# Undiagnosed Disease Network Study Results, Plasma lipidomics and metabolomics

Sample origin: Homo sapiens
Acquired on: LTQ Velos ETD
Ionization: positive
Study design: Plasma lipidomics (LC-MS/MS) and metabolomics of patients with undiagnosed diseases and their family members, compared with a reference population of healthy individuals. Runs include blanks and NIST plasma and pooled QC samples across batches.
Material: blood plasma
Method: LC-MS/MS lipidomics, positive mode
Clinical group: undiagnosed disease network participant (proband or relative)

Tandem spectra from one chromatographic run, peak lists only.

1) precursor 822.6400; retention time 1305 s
184.0130 999
184.8593 25
536.4662 22
639.5217 161
762.7523 78
763.5230 647

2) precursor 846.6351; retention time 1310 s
183.9983 999
526.2899 219
560.4693 60
662.6041 41
663.5516 50
785.5745 78
786.5565 882
787.5297 860
828.6500 21

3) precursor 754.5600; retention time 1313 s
295.2917 30
361.1908 169
362.2020 287
363.2006 165
392.2034 703
393.2173 999
394.1925 575
735.4962 49
736.4775 288

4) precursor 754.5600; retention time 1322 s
295.3550 24
361.2706 164
362.2441 296
363.2638 175
392.2949 713
393.2664 999
394.2742 619
613.5119 312
695.5498 34
735.6302 31
736.5471 284

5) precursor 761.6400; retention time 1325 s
183.9994 999
185.0008 283
186.0099 101
743.5929 204

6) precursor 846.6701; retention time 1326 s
183.9794 165
524.2777 40
661.5573 187
787.9344 110
788.5807 999

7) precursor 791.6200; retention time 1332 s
124.9999 36
184.0735 999
185.0771 289
186.0779 179

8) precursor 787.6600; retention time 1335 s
184.0037 999
184.9709 233
186.0548 58
769.5812 202

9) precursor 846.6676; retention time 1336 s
184.0750 75
661.6946 202
786.5695 20
787.6473 190
788.6267 999
816.4548 66

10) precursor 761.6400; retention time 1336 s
183.9793 999
184.9904 276
185.9716 84
743.4728 173

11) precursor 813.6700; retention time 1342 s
184.0288 999
185.0285 238
186.0094 67
794.5874 70
795.6205 174

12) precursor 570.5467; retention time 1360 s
120.9731 42
123.0213 57
125.0178 28
135.0049 120
137.0276 58
148.9822 76
151.1216 36
158.0892 34
163.0228 35
172.1569 36
207.1076 52
225.1121 509
253.1852 34
254.2135 292
271.2072 109
272.2061 999
283.2275 21
299.1577 405
327.2657 24
328.2313 167
496.4127 85
514.5047 22

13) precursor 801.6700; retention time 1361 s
184.0316 999
185.0380 218
186.0795 48
782.6588 177
783.7065 168

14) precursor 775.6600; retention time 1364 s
184.0440 999
185.0177 232
186.0170 49
756.7030 120
757.6793 97

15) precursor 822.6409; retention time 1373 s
125.0000 36
146.9820 108
184.0736 999
599.5980 23
617.6067 21
638.5856 213
639.5886 945
762.5795 67
763.5822 390
822.6523 52

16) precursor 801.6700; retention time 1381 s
184.0164 999
185.0106 190
186.0002 46
782.5970 127
783.5871 126

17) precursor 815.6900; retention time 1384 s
183.9622 999
184.9433 250
185.9656 78
691.5778 21
759.4998 122
796.5814 50
797.6075 303

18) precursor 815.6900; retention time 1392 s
184.0180 999
185.0224 280
186.0071 91
797.6331 310

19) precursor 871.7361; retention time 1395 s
268.1277 105
506.3614 62
541.2544 57
572.4715 103
597.4102 61
601.5954 91
612.8018 63
633.3962 117
688.5080 999
782.7888 65
786.5153 67
787.7153 120
809.5129 112
811.9254 118
812.6171 472
813.6549 947
825.7401 69
828.6866 58
840.6539 65
853.0065 167
853.7958 257
854.7928 160

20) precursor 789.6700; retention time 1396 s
184.0540 999
185.0295 196
186.0849 38
770.6798 147
771.6949 124

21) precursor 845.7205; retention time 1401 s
184.0601 712
268.1678 350
269.1908 86
514.2805 79
530.8656 276
533.7814 111
543.0458 89
607.4120 148
612.6812 79
630.6423 153
631.6970 134
656.7109 98
683.8086 90
761.6595 172
785.8680 85
786.7231 95
787.6182 96
816.4071 999
827.5599 445
828.4105 232
836.4324 622
837.2617 83

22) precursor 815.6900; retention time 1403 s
184.0372 999
185.0325 276
186.0504 66
797.7631 262

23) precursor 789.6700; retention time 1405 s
184.0398 999
185.0254 234
186.0399 87
770.6768 56
771.6381 217

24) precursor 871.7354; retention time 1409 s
97.0002 20
104.1069 85
125.0000 33
159.9818 22
184.0735 999
185.0771 177
186.0783 65
268.1307 160
269.1338 28
635.3887 20
640.7697 24
688.5991 39
724.5147 21

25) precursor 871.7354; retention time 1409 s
184.0762 204
185.1491 97
268.1099 847
269.1628 387
560.8586 82
634.4667 72
635.5662 71
688.6285 550
689.4625 236
786.6194 148
787.6200 791
795.7833 210
811.6124 137
812.5106 923
813.6436 999
825.5226 214
835.7247 69
842.6122 119
851.6506 60
852.5877 154
853.6113 440
854.4739 180

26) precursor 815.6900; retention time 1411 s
184.0400 999
185.0280 245
186.0223 96
796.7504 20
797.6361 262

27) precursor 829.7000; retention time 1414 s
184.0237 999
185.0404 233
186.0265 80
464.4366 34
776.6336 29
786.5820 27
799.3660 35
800.1476 24
810.8849 32
811.7742 324
820.5289 28

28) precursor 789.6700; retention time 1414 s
183.9971 999
184.9753 192
185.9898 56
770.6481 67
771.6259 196

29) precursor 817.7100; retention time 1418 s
184.0344 999
185.0247 272
186.0952 97
503.4231 37
630.6786 23
774.5920 24
788.7129 49
798.6572 22
799.6819 118

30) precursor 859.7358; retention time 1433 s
184.0192 232
385.2844 241
386.3454 111
474.3270 999
475.3447 902
550.3442 46
601.4758 98
618.6864 78
619.7802 76
621.1619 98
676.5896 51
687.4749 45
799.5643 141
800.5621 115
801.6995 54
823.6975 72
824.7574 59
829.7686 817
830.6349 157
840.7465 78
841.6987 579
842.6334 47

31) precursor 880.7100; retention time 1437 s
184.0062 999
185.0011 221
186.0021 42
592.4154 21
593.4240 36
696.6384 30
820.6051 50
821.6703 49

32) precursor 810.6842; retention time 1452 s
264.2281 52
337.2361 31
384.3630 22
474.3477 184
618.5715 62
630.5970 999
632.5858 140
648.5878 304
669.5733 49
750.5345 24
792.6127 28

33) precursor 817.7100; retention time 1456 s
183.9702 999
184.9648 259
185.9623 89
798.9719 43
799.6802 243

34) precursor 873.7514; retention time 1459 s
183.9863 178
526.4058 152
573.5267 170
575.5742 143
615.3746 357
632.7366 261
634.4423 198
635.4816 587
641.3423 169
672.6055 161
690.4384 999
722.3113 253
773.5089 143
811.9283 165
813.7698 274
814.5687 213
815.6608 841
837.8458 639
838.6310 301
844.6370 223
855.6998 781
856.8710 526

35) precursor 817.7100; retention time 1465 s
184.0111 999
184.9908 284
186.0661 89
799.6995 311

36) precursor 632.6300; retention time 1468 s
252.2286 21
264.2010 797
265.1913 306
266.2166 71
282.2028 84
283.1938 26
368.3030 34
601.5939 84
602.5533 127
612.9559 45
613.6187 555
614.5627 999

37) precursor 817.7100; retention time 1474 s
184.0344 999
184.9908 135
186.0261 35
799.7201 181

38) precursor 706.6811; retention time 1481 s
367.4053 36
426.5203 44
436.0820 70
440.4013 35
453.2445 63
454.3285 130
573.0987 41
579.3704 235
580.2872 999
581.3779 70
629.8945 40
630.5468 323
642.6994 62
645.7731 77
646.5686 147
647.2460 69
648.4958 358
649.3623 35
662.6975 52
670.4794 63
688.6547 823
689.5972 170

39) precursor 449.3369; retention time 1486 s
95.8774 634
109.9292 703
156.0887 588
159.8204 547
175.9005 688
184.0911 575
260.1702 626
351.3828 999
391.9242 653
407.7517 635

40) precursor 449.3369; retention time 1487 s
287.1497 65
290.0971 58
295.1585 71
305.3646 66
309.2452 59
321.1715 83
323.2619 65
350.3592 82
351.3966 64
389.2469 371
391.3506 153
393.0725 76
403.3019 112
405.3037 65
413.1887 144
419.3401 231
420.3768 241
431.2929 999
432.2257 225
433.0875 116
440.0617 71
441.1169 144

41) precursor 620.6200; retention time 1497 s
236.2373 22
237.2411 23
238.2538 35
239.2565 29
250.2533 269
251.2568 260
252.2706 105
253.2724 117
264.2689 974
265.2721 999
266.2742 143
268.2637 71
269.2671 65
282.2795 242
283.2826 241
284.2850 42
354.3738 56
355.3770 35
601.6109 72
602.6214 99

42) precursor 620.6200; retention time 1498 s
250.1811 141
251.1832 132
252.1554 43
264.2007 493
265.1916 502
266.1846 147
282.1813 66
283.2142 64
354.3073 46
355.3011 45
589.5615 140
590.5605 96
601.5007 999
602.4910 735

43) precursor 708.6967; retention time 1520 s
290.2414 26
339.1709 22
357.3793 37
409.3875 21
411.4611 94
436.1635 20
528.7911 25
536.4271 21
632.5896 999
648.6124 60
649.4266 24
650.7006 661
652.2538 25
654.9252 35
667.6688 22
672.9357 37
673.7318 62
690.7242 450
691.5278 183

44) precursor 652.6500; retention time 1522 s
266.2854 37
268.3004 61
280.3001 102
282.3152 25
284.2948 101
298.3106 241
302.3065 27
316.3224 41
354.3736 105
368.3904 48
616.6417 73
634.6500 999

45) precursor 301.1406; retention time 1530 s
101.0126 73
122.9254 22
137.8543 70
177.0102 50
189.1777 124
239.1009 114
240.2300 999
241.1255 155
244.9961 444
257.2291 49
269.0998 26
283.2009 428

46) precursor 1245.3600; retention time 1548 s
507.5106 51
615.7678 49
694.5168 55
744.0552 54
873.7600 78
896.5471 130
978.1019 50
1010.8947 68
1071.2275 57
1096.7040 49
1111.7621 52
1113.0530 42
1113.8901 80
1128.1290 51
1160.5543 111
1183.3938 49
1185.1680 158
1201.5696 51
1209.1378 62
1214.0571 43
1226.9231 999
1227.9163 567

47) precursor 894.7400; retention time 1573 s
286.1634 40
548.4551 52
572.4698 93
573.4971 396
574.4883 888
575.4636 779
576.4304 36
595.4971 70
596.4681 126
597.4650 152
598.4773 54
599.4865 106
600.4959 62
601.4694 48
602.4938 36
603.5220 39
621.5348 58
622.4949 200
623.4757 211
859.6499 93
876.8221 197
877.6987 999

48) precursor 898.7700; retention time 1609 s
597.4485 23
598.4831 65
599.5025 171
600.5000 370
601.4736 330
602.4954 54
603.4864 58
863.7101 51
880.8030 237
881.7087 999

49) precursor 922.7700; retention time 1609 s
339.3431 53
340.2917 52
574.5253 56
575.5240 249
576.5109 475
577.5255 290
599.5358 86
600.5261 166
601.5723 466
602.5574 901
603.5283 657
621.5529 74
622.4885 224
623.5055 240
624.4969 141
625.5191 183
626.5099 58
627.5281 48
650.5085 58
887.7259 80
904.7844 355
905.7631 999

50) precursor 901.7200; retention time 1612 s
597.4535 46
599.5020 110
600.5124 30
601.5177 72
602.5192 31
603.5355 25
619.4711 458
620.5110 51
621.4933 999
622.4778 101
623.4724 489
624.5452 46
883.7764 84
884.7521 41
901.7101 897

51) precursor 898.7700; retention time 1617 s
597.4474 59
598.4521 151
599.4539 233
600.4615 192
601.4587 270
602.4685 212
603.4708 201
863.6940 79
880.8222 180
881.6984 999

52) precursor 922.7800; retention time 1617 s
311.2109 27
312.2242 23
573.4543 27
574.7426 27
575.5377 316
576.5092 728
577.4864 393
597.4413 28
599.4832 165
601.5202 108
602.5880 25
623.4821 145
624.4930 67
625.5039 279
627.5208 64
647.4529 33
648.4971 103
649.5006 83
651.5914 26
887.7141 71
904.7582 155
905.7156 999

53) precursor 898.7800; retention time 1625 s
287.2907 38
288.3007 32
574.6508 39
575.5291 279
576.5190 778
577.5005 574
578.5146 45
598.5062 77
599.4886 112
600.5947 133
601.5959 153
602.5629 64
603.5187 76
604.5969 46
623.5814 41
624.4974 134
625.5099 157
626.6015 33
627.5029 40
863.7485 84
880.8477 192
881.7319 999

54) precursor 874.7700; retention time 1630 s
573.5343 329
574.5217 889
575.5046 853
576.4702 712
577.4502 461
600.5811 23
601.5392 307
602.5192 872
603.4831 621
604.4733 26
605.4749 21
838.6880 80
839.7070 126
856.7267 503
857.6902 999

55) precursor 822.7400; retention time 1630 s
520.6884 22
521.4771 258
522.4766 763
523.4818 999
524.4926 819
525.4840 777
547.4509 182
548.5086 580
549.4863 734
550.5164 324
551.4827 321
575.5244 108
576.5034 536
577.5244 696
578.5082 71
579.5967 77
603.6624 28
604.5453 179
605.5204 291
787.6813 56
805.6960 398

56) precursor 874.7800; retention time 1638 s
573.4562 33
574.4737 130
575.4664 225
576.4659 330
577.4529 369
578.4261 70
579.4302 68
599.4496 85
600.4626 272
601.4551 338
602.4589 77
603.4662 86
839.6667 94
856.9306 123
857.6976 999

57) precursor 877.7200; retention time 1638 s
573.4932 21
575.4406 128
576.4690 34
577.4768 42
578.4601 46
579.4630 36
595.4046 221
597.4219 999
598.4100 37
599.4436 183
601.4241 33
602.4688 31
603.4966 33
621.4218 794
622.3932 31
623.4161 135
859.6929 100
860.7505 58

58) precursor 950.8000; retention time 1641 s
311.3482 30
312.2590 22
339.3172 37
340.2888 21
601.5782 32
602.5958 86
603.5914 490
604.5737 999
605.5549 458
649.5449 80
650.5665 224
651.5685 108
914.9818 20
932.7794 223
933.7993 279

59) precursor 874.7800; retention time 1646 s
573.4860 47
574.4733 159
575.4755 261
576.5182 263
577.5272 354
578.5286 284
579.5142 281
599.4929 75
600.5047 265
601.4983 352
602.5301 62
603.4822 82
605.5507 30
839.7289 142
856.9431 89
857.7343 999

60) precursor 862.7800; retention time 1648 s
561.4218 183
562.4273 586
563.4453 790
564.4334 749
565.4421 705
574.3900 44
575.4451 104
576.4308 190
577.4404 185
587.4520 49
588.4438 205
589.4373 239
590.5193 53
591.4182 74
601.5062 177
602.4491 684
603.4389 826
604.4468 32
605.5544 31
827.6707 157
844.6332 71
845.6599 999

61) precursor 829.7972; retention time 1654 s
523.4260 415
569.8582 100
570.5125 999
812.6923 51

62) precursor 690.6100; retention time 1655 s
243.2672 26
369.2267 370
370.2877 999
371.2813 654
660.0712 24
672.6524 45
673.5326 301

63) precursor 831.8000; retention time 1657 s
523.4651 126
524.4727 345
525.4615 334
570.5790 228
571.5654 853
572.5297 999
575.4700 32
814.7419 89
